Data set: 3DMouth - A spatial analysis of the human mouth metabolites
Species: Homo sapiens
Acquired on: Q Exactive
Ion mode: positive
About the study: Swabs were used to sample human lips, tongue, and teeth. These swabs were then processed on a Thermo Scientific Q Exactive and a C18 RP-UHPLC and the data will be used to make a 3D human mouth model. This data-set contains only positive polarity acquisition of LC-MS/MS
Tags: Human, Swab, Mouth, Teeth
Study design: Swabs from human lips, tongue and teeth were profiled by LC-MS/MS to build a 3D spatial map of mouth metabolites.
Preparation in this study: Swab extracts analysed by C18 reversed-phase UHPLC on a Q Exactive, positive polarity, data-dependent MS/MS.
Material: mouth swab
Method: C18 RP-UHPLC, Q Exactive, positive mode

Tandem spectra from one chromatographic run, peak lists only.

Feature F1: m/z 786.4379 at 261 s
MAJOR (>50%):
155.070
MODERATE (10-50%):
173.081; 89.060; 217.107; 111.044; 133.086; 156.074; 261.133
MINOR (<10%):
389.180; 137.060; 83.050; 786.447; 433.206; 199.096; 477.232; 174.084; 129.055; 127.075

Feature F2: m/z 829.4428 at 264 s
MAJOR (>50%):
155.070
MODERATE (10-50%):
173.081; 89.060; 217.107; 111.044; 133.086; 261.133
MINOR (<10%):
389.180; 137.060; 156.074; 433.207; 199.096; 83.050; 477.233; 127.075; 129.055; 87.045; 181.086

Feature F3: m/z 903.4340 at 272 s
MAJOR (>50%):
155.070
MODERATE (10-50%):
217.107; 259.107; 173.081; 193.097; 111.044; 365.170; 433.206; 149.071
MINOR (<10%):
261.133; 213.102; 649.306; 156.074; 231.113; 83.050; 129.055; 389.180; 260.111

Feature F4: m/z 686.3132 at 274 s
MAJOR (>50%):
155.070; 219.076
MODERATE (10-50%):
217.107; 173.081; 389.180; 669.286; 261.133; 111.044; 433.207; 670.289; 281.113
MINOR (<10%):
435.175; 156.074; 477.233; 220.080; 237.087; 218.110; 83.050

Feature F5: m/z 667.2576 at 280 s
MAJOR (>50%):
667.258
MODERATE (10-50%):
155.070; 219.076
MINOR (<10%):
217.107; 173.081; 389.180; 111.044; 433.206; 103.076; 261.133; 493.215; 225.042; 519.190; 245.102; 89.060; 237.087; 281.113; 83.050

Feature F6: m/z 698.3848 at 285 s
MAJOR (>50%):
155.070; 173.081
MODERATE (10-50%):
217.107; 111.044; 187.096; 89.060; 433.207; 129.055; 261.133; 133.086
MINOR (<10%):
156.074; 227.128; 83.050; 161.081; 373.185; 101.060; 389.180; 417.212

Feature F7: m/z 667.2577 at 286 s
MAJOR (>50%):
667.258
MODERATE (10-50%):
155.070; 219.076; 173.081; 217.107; 389.180
MINOR (<10%):
261.133; 111.044; 435.176; 433.206; 281.113; 325.139; 83.050; 263.102; 237.087; 129.055; 107.070; 89.060

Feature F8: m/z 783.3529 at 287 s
MAJOR (>50%):
155.070; 173.081; 111.044
MODERATE (10-50%):
217.107; 259.107; 401.181; 193.097; 149.071; 365.170; 129.055; 185.081; 617.281; 213.102; 99.044; 231.112
MINOR (<10%):
229.107; 83.050; 402.184

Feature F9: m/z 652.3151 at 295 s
MAJOR (>50%):
155.070
MODERATE (10-50%):
156.074; 217.107; 173.081; 157.075; 111.044; 218.110; 174.084; 219.112
MINOR (<10%):
83.050; 652.315; 112.048; 175.086; 127.075; 607.286; 129.055; 158.078; 435.212

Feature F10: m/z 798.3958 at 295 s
MAJOR (>50%):
155.070
MODERATE (10-50%):
173.081; 259.107; 217.107; 111.044; 156.074
MINOR (<10%):
193.097; 231.113; 260.111; 83.050; 781.383; 303.133; 261.134; 149.071; 433.206; 129.055; 389.180; 213.102

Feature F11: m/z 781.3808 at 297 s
MAJOR (>50%):
155.070
MODERATE (10-50%):
173.081; 217.107; 111.044
MINOR (<10%):
156.074; 83.050; 89.060; 261.133; 129.055; 433.207; 389.180; 127.075; 137.060; 199.096; 174.084; 133.086; 218.110; 101.060

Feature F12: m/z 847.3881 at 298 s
MAJOR (>50%):
847.392; 200.237
MINOR (<10%):
201.241

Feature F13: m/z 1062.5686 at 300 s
MAJOR (>50%):
155.070
MODERATE (10-50%):
173.081; 217.107; 89.060; 111.044; 261.133
MINOR (<10%):
133.086; 137.060; 156.073; 199.096; 83.050; 433.206; 389.180; 129.055; 181.086; 127.075; 109.065; 87.045

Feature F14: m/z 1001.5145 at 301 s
MAJOR (>50%):
155.070
MODERATE (10-50%):
173.081; 217.107; 89.060; 111.044; 261.133
MINOR (<10%):
156.073; 133.086; 83.050; 137.060; 433.207; 199.096; 129.055; 389.180; 127.075; 352.116; 181.086; 109.065

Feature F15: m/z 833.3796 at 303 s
MAJOR (>50%):
155.070
MODERATE (10-50%):
173.081; 111.044; 217.107; 833.377; 129.055; 229.107
MINOR (<10%):
83.050; 433.206; 156.073; 389.180; 101.060; 147.065; 123.080; 175.075; 199.096; 218.110; 127.075

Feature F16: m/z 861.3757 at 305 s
MAJOR (>50%):
155.070
MODERATE (10-50%):
219.076; 217.107; 149.071; 259.107; 365.170; 193.097; 173.081; 111.044; 433.206
MINOR (<10%):
156.074; 241.097; 303.134; 175.087; 107.071; 861.375; 581.270; 366.174

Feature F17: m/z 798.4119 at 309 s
MAJOR (>50%):
155.070
MODERATE (10-50%):
173.081; 217.107; 433.206; 111.044; 693.331; 261.133
MINOR (<10%):
156.074; 649.306; 389.181; 83.050; 694.335; 137.060; 129.055; 199.096; 477.233; 127.075; 89.060

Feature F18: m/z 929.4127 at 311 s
MAJOR (>50%):
155.070
MODERATE (10-50%):
219.076; 217.107; 173.081; 111.044; 433.206
MINOR (<10%):
156.073; 261.133; 389.180; 83.050; 281.113; 649.306; 220.079; 435.174; 325.139; 263.102; 218.110; 129.055

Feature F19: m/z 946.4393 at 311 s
MAJOR (>50%):
155.070
MODERATE (10-50%):
219.076; 217.107; 173.081; 433.206; 111.044
MINOR (<10%):
261.133; 156.073; 649.306; 281.113; 389.180; 220.079; 83.050; 929.411; 218.110; 435.174; 325.139; 107.071

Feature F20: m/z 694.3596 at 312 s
MAJOR (>50%):
155.070
MODERATE (10-50%):
173.081; 217.107; 111.044; 649.306; 156.074
MINOR (<10%):
83.050; 261.133; 694.357; 129.055; 127.075; 650.310; 218.110; 389.180; 174.084; 433.206; 199.096; 89.060

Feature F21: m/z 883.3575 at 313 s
MAJOR (>50%):
883.357; 155.070
MODERATE (10-50%):
219.076; 217.107; 173.081
MINOR (<10%):
111.044; 433.206; 389.180; 261.133; 83.050; 129.055; 605.279; 263.102; 281.112; 435.174; 709.316; 325.139; 735.291

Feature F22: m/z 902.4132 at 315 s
MAJOR (>50%):
155.070
MODERATE (10-50%):
219.076; 173.081; 217.107; 111.044; 261.134; 433.206
MINOR (<10%):
156.076; 389.180; 149.071; 885.385; 83.050; 435.184; 259.107; 220.080; 605.277; 325.145; 281.113

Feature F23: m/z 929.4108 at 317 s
MAJOR (>50%):
155.070
MODERATE (10-50%):
217.107; 219.076; 173.081; 111.044; 433.206
MINOR (<10%):
261.133; 156.073; 389.180; 83.050; 129.055; 649.305; 89.060; 127.076; 281.112; 199.096; 434.209; 220.080

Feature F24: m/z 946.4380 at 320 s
MAJOR (>50%):
155.070
MODERATE (10-50%):
219.076; 217.107; 173.081; 433.206; 111.044
MINOR (<10%):
261.133; 156.073; 281.113; 649.306; 325.139; 389.180; 83.050; 220.079; 435.174; 107.070; 129.055; 434.210

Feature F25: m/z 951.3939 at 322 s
MAJOR (>50%):
951.393
MINOR (<10%):
907.402; 155.070; 908.413; 219.079; 759.353; 156.076

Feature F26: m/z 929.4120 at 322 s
MAJOR (>50%):
155.070
MODERATE (10-50%):
219.076; 217.107; 173.081; 111.044; 433.207
MINOR (<10%):
156.074; 261.133; 281.113; 389.180; 325.139; 649.306; 83.050; 220.080; 435.174; 434.210; 107.071; 218.110

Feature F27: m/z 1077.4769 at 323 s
MAJOR (>50%):
155.070
MODERATE (10-50%):
219.076; 217.107; 259.107; 149.071; 173.081; 193.097; 111.044; 365.170
MINOR (<10%):
433.206; 213.102; 156.074; 175.087; 83.050; 175.050; 261.133; 303.133; 241.097

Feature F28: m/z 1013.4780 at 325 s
MAJOR (>50%):
155.070
MODERATE (10-50%):
259.107; 173.081; 111.044; 217.107; 361.117; 251.080; 193.097; 231.113; 303.134
MINOR (<10%):
149.071; 83.050; 156.074; 241.097; 213.102; 129.055; 260.111; 365.170

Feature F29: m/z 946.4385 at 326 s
MAJOR (>50%):
155.070
MODERATE (10-50%):
219.076; 217.107; 173.081; 433.207; 111.044
MINOR (<10%):
261.133; 281.113; 649.306; 156.074; 435.174; 389.180; 325.139; 220.080; 83.050; 434.210; 107.071; 263.102

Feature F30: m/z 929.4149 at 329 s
MAJOR (>50%):
155.070
MODERATE (10-50%):
217.107; 219.076; 173.081; 111.044; 433.206; 156.074
MINOR (<10%):
261.133; 83.050; 389.180; 218.110; 649.305; 281.113; 129.055; 325.139; 127.075; 220.079; 434.210

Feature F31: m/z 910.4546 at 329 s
MAJOR (>50%):
155.070
MODERATE (10-50%):
173.081; 217.107; 111.044; 156.074
MINOR (<10%):
83.050; 865.405; 433.206; 127.075; 389.180; 261.133; 218.110; 129.055; 174.084; 199.096; 866.409; 101.060; 113.060

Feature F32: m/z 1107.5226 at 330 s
MAJOR (>50%):
1107.518
MINOR (<10%):
155.070; 200.237; 242.288; 173.083; 243.292; 156.076; 217.109; 111.045; 83.051; 149.072

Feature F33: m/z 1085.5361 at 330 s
MAJOR (>50%):
155.070
MODERATE (10-50%):
173.081; 217.107; 111.044
MINOR (<10%):
156.074; 89.060; 83.050; 261.133; 433.206; 389.180; 129.055; 127.076; 199.096; 137.060; 133.086; 101.060; 218.110; 109.065

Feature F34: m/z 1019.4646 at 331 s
MAJOR (>50%):
1019.466; 200.237
MODERATE (10-50%):
155.070
MINOR (<10%):
217.107; 173.083; 201.244; 219.079; 233.096; 111.046; 116.145

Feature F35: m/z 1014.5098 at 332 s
MAJOR (>50%):
155.070
MODERATE (10-50%):
173.081; 217.107; 111.044
MINOR (<10%):
156.074; 83.050; 261.133; 389.180; 433.207; 89.060; 129.055; 127.075; 199.097; 997.485; 137.060; 101.060; 174.084; 998.491

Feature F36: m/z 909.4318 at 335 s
MAJOR (>50%):
155.070
MODERATE (10-50%):
173.081; 217.107; 111.044
MINOR (<10%):
156.074; 433.206; 83.050; 389.180; 261.133; 129.055; 127.075; 865.404; 199.096; 101.060; 137.060; 113.060; 218.110; 909.432

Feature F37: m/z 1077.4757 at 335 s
MAJOR (>50%):
155.070
MODERATE (10-50%):
219.076; 259.107; 149.071; 217.107; 173.081; 193.097; 111.044; 365.170
MINOR (<10%):
433.206; 231.112; 303.133; 156.073; 241.097; 175.087; 83.050; 261.133; 213.102

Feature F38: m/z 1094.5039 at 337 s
MAJOR (>50%):
155.070
MODERATE (10-50%):
219.076; 259.107; 217.107; 149.071; 173.081; 193.097; 111.044; 365.170; 433.206
MINOR (<10%):
156.073; 231.112; 303.133; 175.087; 241.097; 83.050; 261.133; 175.050

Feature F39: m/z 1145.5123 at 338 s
MAJOR (>50%):
155.070
MODERATE (10-50%):
219.076; 217.107; 173.081; 111.044; 433.206
MINOR (<10%):
156.074; 83.050; 261.133; 389.180; 129.055; 127.075; 649.305; 220.080; 263.102; 281.113; 435.174; 325.139

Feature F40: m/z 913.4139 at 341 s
MAJOR (>50%):
155.070; 173.081
MODERATE (10-50%):
219.076; 217.107; 111.044; 129.055; 433.207
MINOR (<10%):
156.074; 417.212; 83.050; 261.133; 101.060; 281.113; 247.108; 389.180; 633.311; 220.080; 325.139

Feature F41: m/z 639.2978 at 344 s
MAJOR (>50%):
639.298
MODERATE (10-50%):
155.070; 173.081
MINOR (<10%):
111.044; 217.107; 270.315; 208.102; 103.076; 200.104; 89.060; 129.055; 261.133; 100.052; 83.050; 156.074; 149.071; 308.153; 219.076

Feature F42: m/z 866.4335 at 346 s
MAJOR (>50%):
155.070
MODERATE (10-50%):
173.081; 217.107; 111.044; 849.410
MINOR (<10%):
156.073; 389.180; 83.050; 850.413; 129.055; 433.206; 127.075; 101.060; 227.128; 174.084; 218.110; 345.154; 199.096

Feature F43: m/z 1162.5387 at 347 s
MAJOR (>50%):
155.070
MODERATE (10-50%):
219.076; 217.107; 173.081; 111.044; 433.206
MINOR (<10%):
261.133; 156.073; 649.306; 83.050; 389.180; 281.113; 325.139; 435.174; 220.079; 127.075; 129.055; 263.102

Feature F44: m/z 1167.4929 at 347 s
MAJOR (>50%):
1167.492
MODERATE (10-50%):
155.070
MINOR (<10%):
156.073; 173.083; 219.079; 217.110; 592.746; 111.046; 1123.526; 220.083; 593.744; 594.244; 594.734; 149.072; 251.083; 405.167; 593.241; 157.077

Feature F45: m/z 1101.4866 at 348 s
MAJOR (>50%):
155.070
MODERATE (10-50%):
219.076; 217.107; 173.081; 111.044
MINOR (<10%):
433.207; 389.180; 156.074; 261.133; 83.050; 325.139; 281.113; 129.055; 127.075; 435.175; 220.080; 263.103; 605.280

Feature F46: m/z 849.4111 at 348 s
MAJOR (>50%):
155.070
MODERATE (10-50%):
173.081; 217.107; 111.044; 389.180
MINOR (<10%):
156.073; 83.050; 129.055; 433.206; 849.410; 101.060; 227.128; 127.075; 345.154; 174.084; 218.110; 199.096; 261.133

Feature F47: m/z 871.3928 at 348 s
MAJOR (>50%):
871.392
MINOR (<10%):
155.070; 173.083; 111.044; 217.107; 149.073

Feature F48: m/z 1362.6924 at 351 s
MAJOR (>50%):
155.070
MODERATE (10-50%):
173.081; 217.107; 111.044
MINOR (<10%):
89.060; 156.074; 83.050; 261.133; 137.060; 129.055; 199.096; 389.180; 433.207; 127.075; 133.086; 181.086; 109.065; 101.060

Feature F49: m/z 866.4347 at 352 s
MAJOR (>50%):
155.070
MODERATE (10-50%):
173.081; 217.107; 111.044; 156.074
MINOR (<10%):
849.410; 389.180; 83.050; 129.055; 433.206; 850.413; 101.060; 127.075; 218.110; 174.084; 199.096; 227.127; 345.154

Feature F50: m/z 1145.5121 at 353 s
MAJOR (>50%):
155.070
MODERATE (10-50%):
219.076; 217.107; 173.081; 111.044; 433.207; 156.073
MINOR (<10%):
83.050; 261.133; 127.075; 389.180; 129.055; 649.305; 325.139; 199.096; 435.174; 281.113; 220.079

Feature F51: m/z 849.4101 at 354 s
MAJOR (>50%):
155.070
MODERATE (10-50%):
173.081; 217.107; 111.044; 389.180
MINOR (<10%):
129.055; 156.073; 83.050; 849.412; 433.206; 101.060; 127.075; 227.128; 345.154; 174.084; 218.110; 261.133; 199.096

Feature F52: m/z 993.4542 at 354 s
MAJOR (>50%):
155.070
MODERATE (10-50%):
173.081; 217.107; 111.044
MINOR (<10%):
389.180; 156.073; 83.050; 129.055; 127.075; 433.206; 345.154; 174.084; 199.096; 218.110; 101.060; 605.279; 113.060

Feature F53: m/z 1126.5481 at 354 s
MAJOR (>50%):
155.070
MODERATE (10-50%):
173.081; 217.107; 111.044; 156.073
MINOR (<10%):
83.050; 129.055; 127.075; 389.180; 433.207; 261.133; 199.096; 218.110; 174.084; 1081.505; 113.060; 101.060; 137.060

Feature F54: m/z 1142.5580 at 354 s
MAJOR (>50%):
155.070
MODERATE (10-50%):
173.081; 217.107; 111.044
MINOR (<10%):
156.074; 83.050; 433.206; 129.055; 127.075; 261.133; 389.180; 199.096; 218.110; 137.060; 101.060

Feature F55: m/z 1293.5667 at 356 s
MAJOR (>50%):
155.070
MODERATE (10-50%):
219.076; 259.107; 149.071; 217.107; 173.081; 111.044; 193.097; 365.170
MINOR (<10%):
231.113; 433.206; 156.074; 83.050; 175.087; 241.097; 303.134; 213.102; 129.055

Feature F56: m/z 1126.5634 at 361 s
MAJOR (>50%):
155.070
MODERATE (10-50%):
173.081; 217.107; 111.044
MINOR (<10%):
156.074; 129.056; 433.206; 127.077; 83.050; 389.188; 261.137; 1081.523; 218.113; 649.320; 199.099

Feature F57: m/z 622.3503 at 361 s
MAJOR (>50%):
103.076
MODERATE (10-50%):
155.070; 195.050; 147.102; 217.107; 173.081; 605.280; 111.044
MINOR (<10%):
221.066; 89.060; 225.043; 183.050; 169.035; 237.079; 147.047; 104.079; 265.092; 133.086

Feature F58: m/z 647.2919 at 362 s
MAJOR (>50%):
155.070
MODERATE (10-50%):
217.107; 173.081; 111.044; 156.074
MINOR (<10%):
83.050; 103.076; 129.055; 127.075; 389.180; 218.110; 433.207; 605.280; 261.133; 199.097; 89.060; 113.060; 101.060

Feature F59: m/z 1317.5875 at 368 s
MAJOR (>50%):
155.070
MODERATE (10-50%):
219.076; 173.081; 217.107; 111.044
MINOR (<10%):
156.073; 83.050; 433.207; 389.180; 261.133; 129.055; 127.075; 281.112; 325.138; 435.175; 263.102; 199.096; 605.279

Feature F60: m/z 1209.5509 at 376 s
MAJOR (>50%):
155.070
MODERATE (10-50%):
173.081; 217.107; 111.044
MINOR (<10%):
389.180; 156.074; 83.050; 129.055; 127.075; 433.206; 199.096; 345.154; 101.060; 605.279; 113.060; 174.084; 261.133

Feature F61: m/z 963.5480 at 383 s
MAJOR (>50%):
493.267; 393.178
MODERATE (10-50%):
494.270; 155.070; 349.188; 394.181
MINOR (<10%):
173.081; 217.107; 111.044; 495.273; 350.192; 208.101

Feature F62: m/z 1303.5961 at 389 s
MAJOR (>50%):
1303.591
MODERATE (10-50%):
155.070
MINOR (<10%):
173.082; 217.109; 156.075; 111.045; 83.050; 149.071; 1092.543; 509.362; 127.076; 318.010; 193.921; 103.076; 156.871; 174.085

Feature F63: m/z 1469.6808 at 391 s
MAJOR (>50%):
155.070
MODERATE (10-50%):
173.081; 217.107; 111.044
MINOR (<10%):
83.050; 156.073; 127.075; 389.180; 129.055; 433.207; 199.096; 113.060; 101.060

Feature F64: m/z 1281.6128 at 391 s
MAJOR (>50%):
155.070
MODERATE (10-50%):
173.081; 217.107; 111.044
MINOR (<10%):
83.050; 129.055; 156.074; 389.181; 127.075; 433.206; 101.060; 103.076; 199.096; 227.128; 113.060; 345.154; 174.084; 218.110

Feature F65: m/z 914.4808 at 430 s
MAJOR (>50%):
297.046; 103.076
MODERATE (10-50%):
155.070; 298.046; 285.009; 283.030; 147.101; 173.081; 111.044
MINOR (<10%):
217.107; 89.060; 299.043; 147.047; 284.031; 286.010; 133.086; 303.019; 301.041

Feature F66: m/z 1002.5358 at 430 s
MAJOR (>50%):
297.046; 103.076
MODERATE (10-50%):
155.070; 285.009; 298.046; 283.030; 147.101; 173.081; 111.044; 217.107; 89.060
MINOR (<10%):
147.047; 301.041; 268.978; 133.086; 299.043; 286.010; 303.019

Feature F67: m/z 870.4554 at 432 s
MAJOR (>50%):
297.046; 103.076
MODERATE (10-50%):
155.070; 298.046; 283.030; 285.009; 147.101; 173.081
MINOR (<10%):
111.044; 217.107; 89.060; 299.043; 147.047; 341.072; 301.041; 268.978; 133.086; 284.030

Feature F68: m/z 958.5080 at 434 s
MAJOR (>50%):
297.046; 103.076
MODERATE (10-50%):
155.070; 298.046; 285.009; 283.030; 147.101; 173.081
MINOR (<10%):
111.044; 89.060; 217.107; 299.043; 286.010; 268.978; 147.047; 301.040; 133.086; 284.031

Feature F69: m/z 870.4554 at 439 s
MAJOR (>50%):
155.070; 297.046
MODERATE (10-50%):
103.076; 173.081; 217.107; 111.044; 298.046; 283.030; 285.009
MINOR (<10%):
83.050; 208.102; 147.101; 433.206; 156.074; 89.060; 129.055; 389.180; 261.133

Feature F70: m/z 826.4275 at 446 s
MAJOR (>50%):
297.046; 103.076
MODERATE (10-50%):
298.046; 147.101; 155.070; 283.030; 285.009; 89.060
MINOR (<10%):
299.043; 301.040; 217.107; 173.081; 147.047; 111.044; 104.079; 133.086; 284.030; 285.045

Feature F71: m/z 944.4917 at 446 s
MAJOR (>50%):
299.061; 155.070
MODERATE (10-50%):
103.076; 300.062; 173.081; 111.044; 217.107; 89.060
MINOR (<10%):
147.101; 156.074; 83.050; 301.059; 133.086; 208.102; 281.051; 433.207; 129.055; 389.180

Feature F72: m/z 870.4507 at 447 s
MAJOR (>50%):
103.076; 297.046
MODERATE (10-50%):
155.070; 298.046; 147.101; 89.060; 285.009; 283.030; 111.044; 173.081; 217.107; 133.086
MINOR (<10%):
147.047; 193.097; 299.042; 104.079; 95.016; 301.040

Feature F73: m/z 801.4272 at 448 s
MAJOR (>50%):
801.427
MODERATE (10-50%):
103.076
MINOR (<10%):
155.070; 147.102; 173.081; 217.107; 111.044; 133.086; 281.248; 147.047; 95.016; 87.045; 104.079; 219.080; 359.035; 208.101; 91.059; 193.100

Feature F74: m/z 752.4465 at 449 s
MAJOR (>50%):
103.076
MODERATE (10-50%):
239.095; 147.101; 89.060; 147.047
MINOR (<10%):
240.095; 133.086; 221.084; 752.446; 104.079; 115.076; 87.045; 207.087; 191.073; 91.058; 117.091; 95.016; 159.101
